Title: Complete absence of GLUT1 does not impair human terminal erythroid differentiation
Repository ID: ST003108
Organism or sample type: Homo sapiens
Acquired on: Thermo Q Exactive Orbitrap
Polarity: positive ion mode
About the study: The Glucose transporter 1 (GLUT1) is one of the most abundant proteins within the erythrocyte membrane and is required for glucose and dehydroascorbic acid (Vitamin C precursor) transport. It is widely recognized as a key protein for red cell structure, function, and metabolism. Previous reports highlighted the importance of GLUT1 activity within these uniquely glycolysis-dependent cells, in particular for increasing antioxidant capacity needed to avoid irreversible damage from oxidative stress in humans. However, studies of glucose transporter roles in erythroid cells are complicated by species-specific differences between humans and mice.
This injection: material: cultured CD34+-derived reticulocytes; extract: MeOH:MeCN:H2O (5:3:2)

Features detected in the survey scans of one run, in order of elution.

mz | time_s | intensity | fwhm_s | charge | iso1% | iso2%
153.089 | 199 | 1.3e4 | 39 | - | - | -
101.035 | 199 | 1.2e4 | 19 | - | - | -
188.093 | 199 | 1.2e4 | 29 | - | - | -
190.109 | 199 | 1.1e4 | 28 | - | - | -
121.076 | 199 | 1.0e4 | 55 | - | - | -
142.061 | 199 | 1.0e4 | 33 | - | - | -
191.093 | 199 | 1.0e4 | 35 | - | - | -
206.067 | 199 | 9.4e3 | 77 | - | - | -
73.066 | 199 | 8.7e3 | 3 | - | - | -
73.077 | 199 | 8.6e3 | 13 | - | - | -
111.075 | 199 | 7.4e3 | 15 | - | - | -
178.085 | 199 | 7.3e3 | 8 | - | - | -
689.558 | 199 | 7.0e3 | 23 | - | - | -
133.051 | 199 | 7.0e3 | 26 | - | - | -
204.088 | 199 | 6.8e3 | 6 | - | - | -
172.152 | 199 | 6.5e3 | 9 | - | - | -
84.033 | 199 | 5.5e3 | 4 | - | - | -
137.082 | 199 | 8.8e4 | 28 | 1 | 7 | -
120.056 | 199 | 7.3e4 | 28 | - | - | -
138.066 | 199 | 7.3e4 | 18 | - | - | -
109.076 | 199 | 6.5e4 | 35 | - | - | -
149.082 | 199 | 4.1e4 | 35 | - | - | -
180.096 | 199 | 3.8e4 | 18 | - | - | -
160.074 | 199 | 3.8e4 | 18 | - | - | -
135.067 | 199 | 3.1e4 | 17 | - | - | -
165.077 | 199 | 2.6e4 | 28 | - | - | -
177.113 | 199 | 2.4e4 | 28 | - | - | -
192.124 | 199 | 1.9e4 | 16 | - | - | -
167.093 | 199 | 1.7e4 | 20 | - | - | -
174.090 | 199 | 1.7e4 | 17 | - | - | -
176.106 | 199 | 1.6e4 | 27 | - | - | -
159.066 | 199 | 1.5e4 | 16 | - | - | -
178.109 | 199 | 1.5e4 | 15 | - | - | -
133.063 | 199 | 1.4e4 | 7 | - | - | -
74.048 | 199 | 1.2e4 | 15 | - | - | -
180.077 | 199 | 1.0e4 | 29 | - | - | -
82.042 | 199 | 1.0e4 | 19 | - | - | -
132.056 | 199 | 9.6e3 | 28 | - | - | -
164.082 | 199 | 9.2e3 | 11 | - | - | -
163.061 | 199 | 9.2e3 | 19 | - | - | -
